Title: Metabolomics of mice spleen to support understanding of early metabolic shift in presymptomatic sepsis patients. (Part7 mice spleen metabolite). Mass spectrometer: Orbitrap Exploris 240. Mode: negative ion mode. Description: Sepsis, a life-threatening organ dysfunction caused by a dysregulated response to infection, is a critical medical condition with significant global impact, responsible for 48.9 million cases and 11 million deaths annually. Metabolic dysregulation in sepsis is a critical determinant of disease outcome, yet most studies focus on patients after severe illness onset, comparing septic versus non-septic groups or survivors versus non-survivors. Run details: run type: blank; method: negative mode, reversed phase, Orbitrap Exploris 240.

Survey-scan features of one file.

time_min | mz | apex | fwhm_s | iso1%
7.60 | 464.880 | 2.5e4 | 21 | -
7.60 | 290.854 | 2.3e4 | 6 | -
7.60 | 187.873 | 2.2e4 | 5 | -
7.61 | 84.991 | 3.3e4 | 47 | -
7.61 | 519.779 | 3.3e4 | 15 | -
7.61 | 793.691 | 3.3e4 | 18 | -
7.61 | 475.780 | 2.9e4 | 18 | -
7.61 | 778.711 | 2.6e4 | 15 | -
7.61 | 114.949 | 2.4e4 | 3 | -
7.61 | 314.848 | 2.3e4 | 5 | -
7.62 | 522.776 | 2.5e4 | 7 | -
7.64 | 133.907 | 8.3e4 | 7 | -
7.64 | 483.792 | 3.5e4 | 11 | -
7.64 | 126.905 | 3.1e4 | 53 | -
7.65 | 223.902 | 6.5e4 | 20 | -
7.65 | 102.934 | 6.0e4 | 11 | -
7.65 | 221.082 | 5.8e4 | 3 | -
7.65 | 239.129 | 5.1e4 | 4 | -
7.65 | 186.934 | 3.0e4 | 33 | -
7.65 | 403.850 | 2.8e4 | 30 | -
7.65 | 103.977 | 2.7e4 | 28 | -
7.65 | 112.980 | 2.3e4 | 23 | -
7.66 | 299.824 | 2.4e4 | 8 | -
7.66 | 344.864 | 2.2e4 | 12 | -
7.67 | 305.861 | 3.2e4 | 18 | -
7.67 | 511.820 | 2.6e4 | 8 | -
7.68 | 413.191 | 5.9e4 | 3 | -
7.68 | 248.922 | 2.9e4 | 14 | -
7.68 | 305.870 | 2.6e4 | 19 | -
7.69 | 241.145 | 2.8e4 | 7 | -
7.69 | 119.033 | 2.2e4 | 9 | -
7.70 | 329.086 | 9.1e4 | 3 | -
7.70 | 505.801 | 3.4e4 | 11 | -
7.70 | 532.790 | 3.3e4 | 30 | -
7.70 | 582.881 | 2.6e4 | 26 | -
7.70 | 399.995 | 2.3e4 | 13 | -
7.71 | 141.936 | 2.9e4 | 26 | -
7.71 | 270.971 | 2.4e4 | 8 | -
7.71 | 557.813 | 2.4e4 | 8 | -
7.71 | 395.891 | 2.2e4 | 8 | -
7.72 | 377.070 | 7.9e4 | 3 | -
7.72 | 423.075 | 7.2e4 | 3 | -
7.72 | 433.104 | 7.1e4 | 3 | -
7.72 | 283.101 | 4.8e4 | 3 | -
7.73 | 297.047 | 8.6e4 | 3 | -
7.73 | 173.118 | 5.8e4 | 3 | -
7.73 | 442.167 | 3.0e4 | 17 | -
7.73 | 579.809 | 2.2e4 | 9 | -
7.75 | 102.934 | 6.1e4 | 7 | -
7.75 | 178.911 | 3.2e4 | 4 | -
7.75 | 214.880 | 2.5e4 | 15 | -
7.75 | 189.940 | 2.4e4 | 3 | -
7.75 | 105.017 | 2.4e4 | 3 | -
7.75 | 339.881 | 2.3e4 | 5 | -
7.75 | 388.890 | 2.2e4 | 25 | -
7.76 | 494.815 | 3.3e4 | 18 | -
7.76 | 460.214 | 3.1e4 | 3 | -
7.76 | 212.921 | 3.1e4 | 5 | -
7.76 | 690.694 | 2.7e4 | 5 | -
7.76 | 621.765 | 2.6e4 | 7 | -
7.77 | 426.829 | 4.2e4 | 78 | -
7.77 | 158.939 | 4.0e4 | 40 | -
7.77 | 327.164 | 3.3e4 | 5 | -
7.77 | 136.984 | 3.0e4 | 16 | -
7.77 | 142.929 | 2.9e4 | 11 | -
7.77 | 515.822 | 2.8e4 | 8 | -
7.77 | 126.874 | 2.2e4 | 5 | -
7.78 | 544.818 | 4.2e4 | 57 | -
7.78 | 475.836 | 2.7e4 | 10 | -
7.78 | 380.922 | 2.7e4 | 8 | -
7.79 | 459.981 | 7.7e4 | 3 | -
7.79 | 253.144 | 7.0e4 | 3 | -
7.79 | 130.984 | 3.1e4 | 29 | -
7.79 | 463.889 | 2.2e4 | 5 | -
7.80 | 384.935 | 5.2e4 | 87 | -
7.81 | 102.933 | 6.6e4 | 5 | -
7.81 | 690.750 | 4.1e4 | 25 | -
7.81 | 822.727 | 4.0e4 | 11 | -
7.81 | 657.749 | 3.4e4 | 22 | -
7.81 | 497.849 | 3.3e4 | 17 | -
7.81 | 325.907 | 3.1e4 | 48 | -
7.81 | 178.961 | 2.5e4 | 7 | -
7.82 | 198.932 | 4.9e4 | 82 | -
7.82 | 309.172 | 3.7e4 | 5 | -
7.82 | 88.933 | 3.2e4 | 15 | -
7.82 | 477.778 | 3.2e4 | 42 | -
7.82 | 256.868 | 3.1e4 | 5 | -
7.82 | 417.849 | 2.9e4 | 11 | -
7.82 | 538.826 | 2.8e4 | 50 | -
7.82 | 262.858 | 2.5e4 | 8 | -
7.83 | 173.118 | 3.6e4 | 3 | -
7.83 | 474.193 | 2.6e4 | 11 | -
7.83 | 275.879 | 2.2e4 | 6 | -
7.83 | 202.929 | 2.2e4 | 3 | -
7.84 | 219.951 | 7.3e4 | 25 | -
7.84 | 171.947 | 3.9e4 | 49 | -
7.84 | 436.132 | 3.8e4 | 11 | -
7.84 | 520.911 | 3.3e4 | 37 | -
7.84 | 176.949 | 3.1e4 | 5 | -
7.84 | 355.158 | 3.1e4 | 3 | -
